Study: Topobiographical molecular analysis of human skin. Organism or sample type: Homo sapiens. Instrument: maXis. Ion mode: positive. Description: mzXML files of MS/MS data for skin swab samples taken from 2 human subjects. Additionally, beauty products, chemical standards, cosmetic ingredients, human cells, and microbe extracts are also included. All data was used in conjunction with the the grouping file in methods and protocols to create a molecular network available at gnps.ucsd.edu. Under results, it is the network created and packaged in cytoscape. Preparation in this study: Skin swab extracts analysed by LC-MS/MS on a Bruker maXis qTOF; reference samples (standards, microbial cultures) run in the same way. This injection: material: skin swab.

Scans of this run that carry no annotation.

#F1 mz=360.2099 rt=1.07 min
105.0330(35.1)|133.0629(4.5)|136.0728(3.6)|163.0752(100.0)|164.0792(10.5)|185.1618(4.5)|193.9044(4.9)|213.0175(3.7)|215.0566(3.7)|233.0714(3.6)|243.0567(5.0)|246.1414(3.9)|280.8278(4.3)|320.1684(4.5)|324.0868(4.1)|337.0133(4.9)|358.1917(6.7)

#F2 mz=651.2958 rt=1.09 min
105.0346(5.4)|145.0555(5.7)|153.0238(6.3)|181.0747(7.1)|197.0483(7.7)|241.1044(5.7)|306.0327(6.3)|313.0852(6.0)|337.1039(100.0)|338.1057(33.3)|339.1070(8.8)|354.0092(5.4)|365.1351(10.5)|424.9234(5.7)|435.0742(6.3)|437.6951(6.6)|469.9409(5.4)|613.0587(5.4)

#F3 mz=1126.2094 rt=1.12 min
118.0671(9.4)|132.0750(6.3)|143.0776(7.1)|146.0608(16.1)|147.0680(15.0)|159.0910(11.0)|160.0914(9.4)|176.0005(7.5)|188.0714(100.0)|189.0721(24.8)|205.0434(9.4)|205.0963(85.4)|206.1024(18.1)|207.1042(9.4)|224.1341(8.7)|227.0848(8.3)|411.9454(9.4)|554.9834(8.3)|677.9780(13.4)|789.9987(6.3)|790.9581(8.3)|850.0444(7.9)|914.6112(8.3)|922.0060(50.4)|923.0204(16.5)|923.1095(11.8)|924.0163(5.5)|1005.7022(8.3)

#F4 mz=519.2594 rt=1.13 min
115.0501(10.1)|117.0660(6.4)|118.0634(22.1)|122.1495(5.3)|132.0867(6.7)|144.0800(8.1)|146.0590(39.7)|149.0580(5.9)|155.0555(7.3)|159.0867(6.7)|160.0736(6.4)|168.0678(6.4)|169.7889(5.9)|170.0563(5.0)|188.0699(100.0)|189.0744(10.3)|205.0605(9.2)|205.0975(95.8)|206.1006(28.5)|207.1081(4.7)|210.9187(6.1)|245.1099(5.6)|313.1276(5.3)|323.0745(5.3)|337.1042(11.5)|345.1653(6.4)|352.1935(5.3)|361.0359(5.6)|438.0490(5.6)|453.9460(5.3)|480.4735(5.3)|490.5015(5.9)

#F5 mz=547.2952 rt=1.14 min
94.1183(4.8)|118.0672(7.9)|119.0663(4.8)|130.0730(6.9)|133.0881(4.8)|133.1776(6.3)|140.0491(7.1)|142.0641(15.2)|143.0717(6.3)|144.0817(16.0)|145.0819(7.9)|145.8157(5.1)|146.0598(45.2)|147.0593(9.9)|148.0668(6.3)|159.0911(13.5)|160.0839(7.1)|171.0582(5.6)|188.0702(71.8)|189.0746(12.2)|205.0958(100.0)|206.0977(8.4)|247.9290(5.1)|321.0371(4.8)|337.1040(24.9)|338.1121(9.1)|338.1788(5.3)|341.0331(6.1)|357.1326(6.1)|365.1367(11.9)|388.1348(6.9)|459.0951(5.6)|469.8895(5.8)|469.9757(7.1)|474.8722(6.3)|496.4734(5.6)

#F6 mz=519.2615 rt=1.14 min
118.0650(11.3)|119.0672(7.1)|130.0638(4.7)|132.0784(3.8)|143.0738(7.9)|144.0810(7.5)|145.0842(4.5)|146.0601(38.5)|147.0644(3.6)|159.0913(13.3)|170.0571(9.0)|177.1129(4.1)|188.0712(100.0)|189.0764(4.5)|190.0734(3.0)|203.0468(3.6)|205.0970(94.6)|206.0987(7.9)|207.1044(3.9)|209.0805(3.9)|239.1328(4.5)|245.1205(6.8)|258.0615(3.6)|259.0270(3.9)|282.1021(4.1)|335.8937(3.6)|337.1023(13.7)|378.6781(3.6)|398.4380(3.8)|471.1057(3.9)|490.7527(3.8)|516.4971(3.8)

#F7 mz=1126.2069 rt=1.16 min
144.0840(4.9)|146.0601(10.8)|159.0898(2.4)|170.0595(2.1)|188.0705(49.0)|189.0717(6.7)|190.0695(2.5)|205.0971(100.0)|206.0990(22.2)|772.0601(2.2)|789.9896(4.1)|922.0082(27.5)|923.0121(7.4)

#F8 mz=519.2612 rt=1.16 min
77.9088(3.6)|93.0527(5.2)|113.1429(4.5)|115.0567(4.5)|117.0571(3.7)|118.0642(12.0)|130.0653(6.2)|132.0789(11.4)|143.0767(10.1)|144.0812(12.3)|146.0600(26.5)|147.0594(8.2)|159.0917(8.6)|170.0584(5.4)|179.8782(4.5)|188.0698(100.0)|189.0718(12.7)|190.0731(3.4)|201.9321(4.1)|205.0963(73.1)|206.0964(15.1)|207.1045(2.4)|207.1329(4.1)|217.0938(4.5)|245.1132(3.9)|252.0821(4.3)|257.1807(4.5)|337.1068(3.6)|363.0904(4.5)|445.0642(4.1)|480.4694(3.6)|489.5027(4.9)|498.4981(4.7)|512.9650(4.1)

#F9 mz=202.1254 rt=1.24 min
93.0680(2.9)|103.0557(2.4)|107.0535(2.3)|110.0719(3.3)|113.0371(2.5)|115.0541(24.8)|116.0466(5.1)|116.0615(5.5)|117.0559(13.1)|117.0734(3.2)|118.0649(21.9)|127.0530(2.9)|128.0468(3.4)|128.9471(3.0)|129.1042(2.9)|130.0642(7.5)|132.0796(14.1)|139.0765(2.5)|140.0466(2.8)|142.0646(4.5)|142.1036(2.8)|143.0739(10.2)|144.0811(10.7)|146.0595(30.8)|158.0926(2.5)|159.0918(12.7)|170.0567(4.1)|177.9711(2.3)|185.0837(2.4)|186.0882(2.5)|186.9518(2.4)|188.0703(100.0)|191.0492(2.5)

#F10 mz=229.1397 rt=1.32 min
81.9238(4.6)|87.8734(5.5)|114.9716(4.6)|116.0711(25.8)|116.0932(5.5)|116.9969(4.6)|117.0739(4.6)|118.0870(75.8)|119.0880(4.6)|128.9484(4.4)|133.0992(5.3)|138.0655(5.1)|138.0876(4.6)|139.1071(5.3)|142.9725(5.3)|144.9718(4.8)|149.0601(22.2)|151.0602(4.6)|152.0809(8.4)|155.1187(10.1)|163.0612(4.8)|164.9454(4.8)|167.0898(4.8)|169.0850(7.5)|169.1367(4.6)|183.1124(100.0)|184.1166(27.5)|186.9567(9.3)|187.1178(5.5)|193.1207(5.5)|204.1448(5.7)|209.1155(4.6)|210.1600(5.3)|211.1028(12.6)|212.1201(5.1)|227.1767(12.1)

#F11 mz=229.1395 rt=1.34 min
95.0872(4.3)|100.0747(6.1)|102.9141(4.8)|105.0368(4.5)|116.0686(12.2)|118.0860(46.5)|119.0866(9.1)|120.0969(5.4)|128.9529(5.2)|129.0929(5.2)|136.0868(4.3)|141.0627(5.0)|141.9608(6.3)|145.0963(5.0)|149.0588(8.8)|151.0748(4.3)|153.1027(5.2)|155.0772(5.0)|155.1105(4.8)|159.9657(5.2)|163.0764(4.8)|163.1170(5.2)|165.0144(4.3)|168.1220(6.1)|174.9786(5.7)|176.1167(5.2)|183.1130(100.0)|184.1167(19.5)|185.1163(5.0)|192.0152(6.6)|202.1299(6.1)|209.1150(5.4)|210.1485(5.4)|211.1089(10.2)|212.1076(5.2)|227.1208(5.2)

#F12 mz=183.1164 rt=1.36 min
97.9688(52.7)|99.0396(19.1)|99.9696(15.5)|113.9618(17.3)|117.0743(22.7)|121.0444(24.5)|123.0441(38.2)|125.0591(18.2)|125.9862(17.3)|126.0611(21.8)|127.9770(17.3)|129.9958(20.0)|137.0184(20.9)|137.0975(17.3)|137.9673(22.7)|138.0921(22.7)|139.0775(26.4)|141.9576(100.0)|145.9277(18.2)|147.0596(20.9)|155.1415(20.9)|159.9698(33.6)|163.1438(22.7)|165.0168(22.7)|165.0898(20.9)|168.0806(20.0)|181.0841(16.4)

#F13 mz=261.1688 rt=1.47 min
102.0524(12.2)|105.0337(9.4)|111.1215(9.4)|113.0581(8.5)|128.0466(7.7)|130.0512(31.7)|132.0577(7.7)|132.1021(100.0)|133.1066(24.8)|142.0503(8.9)|143.1080(8.5)|145.0841(7.7)|147.0305(7.7)|148.0593(8.5)|153.1069(10.6)|159.0930(34.2)|160.0809(8.1)|170.0549(8.1)|198.1118(48.0)|198.9983(9.8)|199.1121(7.7)|201.0117(8.5)|203.1825(7.7)|213.0491(8.9)|214.0603(8.9)|215.1351(7.7)|216.0372(8.1)|217.0769(10.6)|227.1294(8.9)|238.9910(8.1)|243.1369(14.6)|244.1177(44.7)|245.0903(38.6)|245.1239(8.5)|245.2560(7.7)

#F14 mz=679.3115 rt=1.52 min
246.9061(8.7)|283.0544(8.3)|303.1075(8.3)|307.0248(7.5)|337.0313(7.5)|337.1055(81.8)|338.1088(20.2)|339.1190(7.5)|357.1962(8.7)|365.1357(100.0)|366.1404(29.6)|367.1425(5.5)|400.9658(7.5)|414.1111(9.1)|435.1281(11.9)|501.3450(7.9)|516.5960(9.5)|518.0387(7.5)|520.0273(8.7)|555.5734(9.1)|579.6125(10.7)|661.4972(8.3)

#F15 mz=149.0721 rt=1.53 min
104.8838(16.3)|105.0328(100.0)|105.0815(17.0)|106.0375(31.8)|119.0206(17.0)|124.9895(17.0)|126.9331(17.0)|127.0519(19.4)|132.0066(27.1)|133.0283(14.7)|139.0366(19.4)|147.1245(20.1)

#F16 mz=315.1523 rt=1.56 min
105.0331(45.7)|107.0349(7.3)|149.0590(100.0)|150.0618(7.7)|151.0574(9.3)|151.0819(8.7)|156.0813(6.7)|171.1151(6.7)|186.0744(6.3)|190.9995(7.3)|221.0723(6.3)|268.8722(8.3)|269.1526(9.3)|272.2670(9.3)|281.1073(10.0)|301.1303(7.7)|313.0567(8.0)|313.1060(8.0)|313.1377(14.3)|313.1961(4.7)|315.1534(6.3)

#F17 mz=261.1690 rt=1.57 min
83.0198(5.9)|101.0646(6.2)|109.0728(7.2)|114.0541(6.5)|117.0570(7.2)|128.0692(8.4)|130.0499(33.0)|131.0497(12.2)|131.8910(6.5)|132.1026(100.0)|133.1009(12.8)|149.9842(8.4)|159.0891(6.5)|171.1152(11.5)|173.0479(6.9)|187.9343(6.2)|189.0180(6.9)|197.1347(6.5)|198.1135(34.6)|199.1135(11.5)|208.0092(6.2)|222.0491(6.2)|223.0992(5.9)|224.9115(6.2)|227.1714(6.5)|242.0716(6.9)|243.0579(5.0)|243.1353(12.5)|243.2362(8.1)|244.1176(54.2)|245.1207(11.8)|251.0630(5.9)|251.0882(6.5)|259.1067(8.1)

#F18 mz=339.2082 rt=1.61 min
105.0347(10.2)|118.0638(6.4)|176.9223(4.4)|177.1101(4.9)|181.0836(50.9)|182.0876(4.2)|183.0601(5.3)|183.0969(4.6)|191.1482(4.4)|210.9966(4.4)|213.1103(4.2)|214.9953(6.0)|277.0917(4.2)|287.1302(4.4)|292.1144(4.4)|295.0785(4.6)|296.1930(4.4)|309.8604(4.6)|321.1080(3.8)|322.1051(3.1)|331.2091(4.4)|336.9511(6.4)|337.0642(4.9)|337.1039(100.0)|337.1993(4.2)

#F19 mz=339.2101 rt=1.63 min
123.0719(5.7)|143.0104(4.4)|166.0913(4.2)|181.0834(28.9)|182.0852(10.3)|183.1031(5.7)|190.0007(4.6)|193.0717(4.4)|208.0982(4.8)|251.0474(4.8)|256.2693(4.4)|274.1208(4.0)|277.1147(5.9)|280.1150(4.8)|282.8972(5.2)|294.2251(4.8)|296.1381(4.0)|299.1983(2.7)|321.1045(5.2)|322.1017(4.8)|336.1558(5.0)|337.1032(100.0)

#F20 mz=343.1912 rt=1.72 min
81.0711(7.0)|98.1200(5.6)|105.0336(35.4)|112.0899(6.1)|162.9087(6.1)|162.9950(6.1)|163.0750(100.0)|164.0790(23.1)|181.0569(12.6)|181.1229(6.1)|187.0713(6.1)|191.0684(5.8)|200.9752(7.0)|211.0312(6.4)|222.0581(5.6)|273.0782(6.7)|294.1569(6.4)|305.2089(5.6)|306.0744(5.6)|310.0038(5.8)|317.0414(5.6)|325.0859(5.8)|331.2162(6.1)|337.1810(7.0)|341.2605(5.6)

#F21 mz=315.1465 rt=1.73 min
105.0339(50.8)|126.0543(6.0)|129.0978(3.8)|130.0842(4.5)|137.0603(5.3)|142.0822(5.0)|142.9367(5.3)|149.0587(100.0)|150.0656(21.0)|154.9731(5.0)|178.9991(4.8)|211.0023(6.2)|214.9865(4.8)|223.0607(7.2)|237.2300(4.8)|242.0531(4.5)|254.0428(5.0)|255.1247(5.5)|267.0627(4.5)|279.2371(6.2)|288.0202(4.8)|290.0078(4.5)|296.1142(4.5)|297.0147(5.5)|313.2009(5.5)

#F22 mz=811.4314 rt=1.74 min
110.0709(89.6)|141.0461(47.9)|153.0730(39.6)|166.1047(29.2)|171.0737(45.9)|183.1128(85.4)|188.0789(45.9)|211.1186(100.0)|218.1026(39.6)|222.0926(45.9)|239.1092(56.3)|242.1491(41.7)|249.0227(39.6)|262.1305(39.6)|270.1193(50.0)|285.0651(45.9)|289.0639(56.3)|299.1671(50.0)|330.0123(50.0)|331.1258(39.6)|332.1432(39.6)|351.0189(47.9)|363.1650(39.6)|370.0030(50.0)|433.1354(39.6)|448.1942(39.6)|556.5815(43.7)|568.1050(43.7)|594.5179(43.7)|605.5740(47.9)|606.3032(45.9)|732.1907(41.7)

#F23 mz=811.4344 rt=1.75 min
98.0570(22.6)|108.0453(23.5)|110.0703(100.0)|111.0775(20.6)|126.0923(22.6)|129.0680(20.6)|130.0524(43.1)|138.0934(23.5)|143.0841(20.6)|150.0621(22.6)|176.0822(34.3)|183.1129(51.0)|193.1062(37.2)|194.0909(20.6)|195.1160(26.5)|204.0852(24.5)|211.1190(39.2)|222.0974(21.6)|226.1298(24.5)|239.1146(35.3)|267.1037(36.3)|282.1118(26.5)|298.1602(21.6)|311.0374(24.5)|350.1402(24.5)|364.1744(30.4)|368.1532(23.5)|405.1532(30.4)|449.1460(23.5)|489.0975(24.5)|508.2443(39.2)|527.5219(21.6)|574.7734(24.5)|594.0912(21.6)|647.6503(24.5)|706.4559(26.5)

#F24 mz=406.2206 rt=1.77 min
110.0701(54.7)|183.1103(100.0)|184.1154(31.7)|187.0877(16.1)|205.1093(16.1)|211.0457(16.8)|211.1053(52.2)|213.1160(21.7)|222.0863(19.3)|239.1122(31.7)|243.0798(23.6)|247.2374(16.8)|253.1136(24.8)|258.1110(32.9)|262.1305(17.4)|267.1166(24.2)|270.1552(19.3)|276.1191(27.3)|283.1247(16.8)|290.1297(31.0)|298.1411(33.5)|301.1314(75.1)|302.1345(25.5)|324.1422(17.4)|332.1370(18.0)|379.6612(18.6)|379.6883(19.3)|381.1911(20.5)|382.3702(17.4)|383.1755(24.2)|388.1721(88.1)|388.6696(29.8)|389.1756(31.0)|397.1757(71.4)|397.6753(51.6)|399.1842(36.0)

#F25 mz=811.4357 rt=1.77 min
110.0710(100.0)|125.0896(16.5)|138.0724(19.0)|151.0405(24.8)|153.0607(29.8)|167.0914(28.1)|176.0794(19.8)|204.0779(38.0)|205.0604(16.5)|211.1116(19.0)|221.0984(18.2)|222.0921(21.5)|231.1204(24.8)|236.1171(20.7)|239.1137(38.0)|254.1253(17.4)|258.1123(18.2)|268.1247(18.2)|275.1422(18.2)|287.0458(20.7)|298.1534(17.4)|299.1328(18.2)|396.1588(19.8)|396.9942(20.7)|413.1750(18.2)|463.9557(24.0)|502.1644(19.0)|523.5972(19.8)|524.0887(21.5)|533.3146(18.2)|557.5107(19.0)|611.0025(20.7)|618.1152(22.3)|720.1993(19.0)|725.8611(18.2)|809.0436(21.5)

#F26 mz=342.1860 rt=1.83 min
105.0326(25.0)|106.0318(4.5)|107.0883(5.1)|110.0724(4.0)|128.0760(4.9)|129.1019(5.8)|134.0442(4.7)|138.0911(4.9)|143.1127(4.0)|149.0579(4.7)|150.1109(4.3)|163.0744(100.0)|164.0779(15.8)|165.0833(4.5)|175.1206(5.1)|183.1031(4.3)|191.0245(4.9)|211.1071(6.8)|222.9984(4.9)|233.1198(4.5)|237.1045(4.5)|239.1141(4.0)|256.0593(4.0)|257.0562(4.3)|267.1635(4.3)|276.0930(4.9)|276.1525(4.3)|313.2049(4.9)|325.1434(5.5)|328.0648(4.3)|333.1478(4.9)|334.8302(6.6)|340.1522(4.3)

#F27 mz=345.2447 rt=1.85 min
105.0331(53.0)|108.0908(6.2)|112.0689(6.2)|117.1022(6.5)|123.0477(7.1)|127.1484(7.6)|138.0864(6.5)|141.0461(5.7)|149.0628(6.2)|155.1068(7.1)|157.1340(6.8)|163.0743(100.0)|164.0762(19.5)|166.0580(5.9)|169.0228(5.7)|175.1179(15.6)|176.1218(6.8)|177.1128(6.2)|197.1249(5.9)|198.0152(6.2)|200.1502(6.2)|225.0637(7.4)|225.0995(6.8)|227.1608(7.4)|231.0933(6.8)|249.1200(7.1)|259.1046(7.4)|266.0954(7.4)|281.0976(6.5)|286.1675(5.9)|292.2028(5.9)|313.0923(7.9)|328.0612(5.9)|328.2124(6.5)|336.2033(8.5)|338.2297(6.2)

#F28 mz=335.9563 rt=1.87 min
105.0285(29.0)|129.1019(39.8)|133.0834(23.7)|136.0008(23.7)|150.0599(25.8)|151.0699(25.8)|177.0730(25.8)|187.0605(24.7)|190.0501(26.9)|207.0869(26.9)|219.0579(25.8)|250.1283(25.8)|252.1317(33.3)|254.1284(25.8)|255.0770(24.7)|256.0879(25.8)|260.0582(25.8)|262.1627(38.7)|270.1466(26.9)|272.1393(24.7)|290.0654(23.7)|291.1588(34.4)|303.9111(25.8)|310.1999(29.0)|326.9204(54.8)|330.1243(25.8)|330.1604(24.7)|331.6750(100.0)|331.9254(67.7)|332.1649(28.0)|333.1586(25.8)|333.6996(23.7)|334.0896(26.9)

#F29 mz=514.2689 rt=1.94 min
110.0701(47.9)|126.0565(18.8)|148.0599(92.8)|183.1117(47.3)|195.0688(15.8)|199.0461(15.8)|199.0718(23.6)|210.1425(15.2)|211.1069(27.9)|217.0826(30.3)|226.1238(15.2)|235.0929(100.0)|239.1117(19.4)|267.1100(18.2)|282.1206(24.2)|296.1039(20.6)|300.1239(17.6)|326.1431(29.1)|401.1569(24.2)|409.6808(18.2)|431.6815(17.0)|438.1652(16.4)|440.6891(20.6)|455.2005(18.2)|490.5232(16.4)|491.2060(16.4)|496.7155(39.4)|497.2263(16.4)|505.2156(80.6)|505.7133(61.9)|506.2169(21.8)|508.2483(23.0)|509.2561(24.2)|511.5693(17.0)|512.0178(17.0)|512.6627(16.4)

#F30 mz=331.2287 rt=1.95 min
93.0468(10.2)|98.0629(7.5)|105.0325(19.8)|110.0677(6.9)|130.0978(5.7)|130.1550(6.0)|136.0750(6.0)|149.0593(100.0)|150.0651(5.7)|157.1091(6.0)|159.0766(6.9)|166.0605(6.0)|170.0830(5.7)|175.1196(12.6)|186.0773(9.0)|189.1384(7.2)|195.0688(5.7)|197.1262(7.2)|203.0239(6.3)|205.1030(6.3)|222.0580(6.0)|225.1203(6.0)|229.1549(12.0)|237.0095(6.6)|239.0157(5.7)|282.0818(5.7)|289.1281(6.0)|291.1296(6.9)|295.2032(7.2)|296.1670(7.2)|303.0832(5.7)|304.1537(7.5)|312.1500(6.0)|313.1977(5.7)|314.1943(6.9)|329.1732(6.0)

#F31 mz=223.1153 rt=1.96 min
95.0619(45.1)|95.0871(56.9)|101.9481(43.2)|105.0358(35.3)|117.0377(41.2)|123.0455(39.2)|137.0207(39.2)|140.0843(53.0)|141.0910(47.1)|141.9572(41.2)|147.1182(43.2)|155.0821(74.5)|161.0816(41.2)|165.1071(47.1)|168.1055(58.9)|177.1286(47.1)|178.0242(41.2)|178.0959(43.2)|179.0657(37.3)|179.1216(45.1)|181.0855(41.2)|186.0313(41.2)|193.0745(45.1)|194.1618(41.2)|197.0986(39.2)|197.1281(100.0)|198.1076(39.2)|203.0789(47.1)|205.0885(66.7)|206.0828(45.1)|207.0966(53.0)|207.1393(43.2)|208.0839(41.2)|209.0832(51.0)|217.0908(41.2)

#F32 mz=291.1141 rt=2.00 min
103.0532(5.1)|105.0673(4.9)|107.0514(5.1)|111.0414(14.1)|115.0516(8.8)|117.0011(5.4)|119.0518(5.1)|120.0785(17.1)|123.0440(60.4)|124.0475(6.4)|130.0491(4.9)|130.0752(6.0)|131.0498(13.9)|134.0325(4.7)|139.0391(100.0)|140.0407(22.5)|141.0414(5.4)|147.0464(14.1)|152.0686(5.4)|153.0515(4.9)|163.1652(4.9)|165.0539(35.5)|166.0598(9.4)|170.9983(4.9)|179.0652(9.2)|183.0305(5.1)|207.0636(24.6)|208.0628(6.9)|214.1187(4.9)|232.0312(5.8)|240.0467(9.4)|249.0792(8.8)|263.0226(5.1)|273.0782(7.5)|283.1333(6.9)|285.1078(5.1)

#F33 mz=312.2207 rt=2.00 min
93.0430(10.3)|95.0619(17.2)|105.0342(51.3)|110.0712(21.1)|113.0688(11.2)|114.0881(9.0)|117.0657(9.5)|119.0614(9.9)|131.0603(9.0)|133.0743(9.9)|135.0934(9.5)|145.0483(8.6)|147.0740(9.0)|149.0597(100.0)|149.1114(8.6)|151.0395(9.9)|156.0773(11.2)|169.0513(11.2)|171.0971(8.6)|173.0795(8.6)|201.0203(9.5)|207.1499(10.8)|221.1638(43.1)|222.1677(10.8)|225.0488(9.0)|233.1714(9.5)|238.1374(11.2)|248.1773(9.5)|249.1577(9.0)|260.1417(12.5)|266.1852(27.2)|268.2762(9.0)|269.2019(9.5)|273.0586(11.6)|275.1126(9.9)|294.1828(15.5)

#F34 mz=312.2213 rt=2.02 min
105.0321(20.9)|110.0706(13.0)|133.0834(8.3)|135.0749(7.5)|135.0911(7.9)|136.0101(7.9)|149.0598(100.0)|151.0453(8.3)|152.0808(8.3)|156.0740(7.5)|174.0276(8.3)|177.0175(9.4)|202.0619(9.1)|218.0820(14.2)|219.1492(7.9)|221.1664(22.8)|222.8618(8.3)|224.0626(9.8)|230.1753(9.4)|232.0736(8.7)|234.2261(8.7)|252.2365(10.6)|254.9120(7.9)|266.1839(24.4)|267.1944(7.1)|291.0924(7.5)|294.1809(14.2)|295.1262(9.8)|295.1909(8.7)

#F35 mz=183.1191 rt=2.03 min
91.0576(6.9)|93.0744(7.2)|95.0844(7.5)|97.0643(12.5)|97.9664(13.9)|98.9648(6.9)|99.0442(21.4)|104.0588(7.2)|109.0708(8.1)|115.0500(6.9)|116.9710(6.7)|119.0849(16.7)|123.0458(6.9)|123.0795(43.6)|124.0909(7.5)|125.0596(90.6)|125.0962(7.2)|127.0745(17.5)|134.0491(7.8)|136.0820(6.7)|137.0956(32.5)|138.1007(16.4)|139.0390(10.0)|141.0916(12.2)|147.0816(10.0)|149.0932(6.7)|154.0635(7.5)|155.1071(37.8)|159.9670(6.7)|165.0903(100.0)|166.0931(9.2)|167.1091(6.7)|177.9817(6.9)|181.0426(7.5)|181.0770(10.3)|181.1577(6.7)

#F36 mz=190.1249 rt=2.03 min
98.9866(7.5)|115.0521(6.2)|118.0888(13.6)|127.0587(8.1)|133.0628(8.1)|137.0923(7.8)|138.0607(7.1)|144.1008(100.0)|145.1039(27.6)|158.9913(6.2)|167.9721(10.1)|172.0991(5.2)|182.0714(7.5)

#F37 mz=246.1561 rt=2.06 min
102.0521(7.8)|104.0304(7.8)|132.0291(100.0)|132.9963(6.2)|133.0357(5.5)|134.0347(10.7)|147.0402(7.5)|156.1312(7.2)|166.0580(7.5)|167.1025(8.8)|169.1210(7.2)|171.1025(6.2)|173.1004(7.8)|183.0950(7.8)|197.1739(6.5)|200.1265(14.3)|201.1344(6.5)|203.0438(6.5)|205.9754(6.2)|209.0861(6.2)|209.1206(6.8)|219.0580(7.5)|226.0790(7.5)|232.0676(6.8)

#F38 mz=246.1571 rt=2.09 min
97.0633(9.3)|102.0545(6.8)|103.0532(8.6)|103.9534(6.8)|112.9673(7.1)|114.0902(6.8)|114.9841(13.2)|120.9481(7.1)|123.0807(6.8)|129.0965(8.9)|132.0287(100.0)|132.0669(8.2)|133.0317(11.1)|136.0055(9.3)|144.9980(7.1)|149.0919(7.5)|150.0914(8.2)|153.0878(8.6)|156.0542(8.6)|162.9646(7.5)|187.0958(6.8)|195.0982(9.3)|200.0095(8.9)|200.1276(23.6)|201.1307(7.1)|202.0421(8.6)|203.0389(8.9)|204.0070(8.2)|207.0583(7.9)|219.0521(8.2)|221.0476(13.6)|227.0876(6.8)|233.0135(8.9)|242.1893(7.5)|244.1458(6.8)|244.2514(7.5)

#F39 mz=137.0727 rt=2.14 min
94.0379(29.5)|103.0389(35.9)|107.0474(26.9)|111.0776(24.4)|112.0495(28.2)|114.0456(38.5)|115.0479(33.3)|121.0503(51.3)|122.0361(100.0)|123.0367(26.9)|126.9557(30.8)|135.0426(28.2)

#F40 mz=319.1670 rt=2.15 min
149.0635(2.2)|151.0357(2.1)|156.0640(2.5)|170.1233(2.2)|171.0994(100.0)|172.1024(13.4)|204.0541(2.4)|211.0775(2.2)|244.0837(2.5)|300.1724(2.2)|309.1224(2.1)
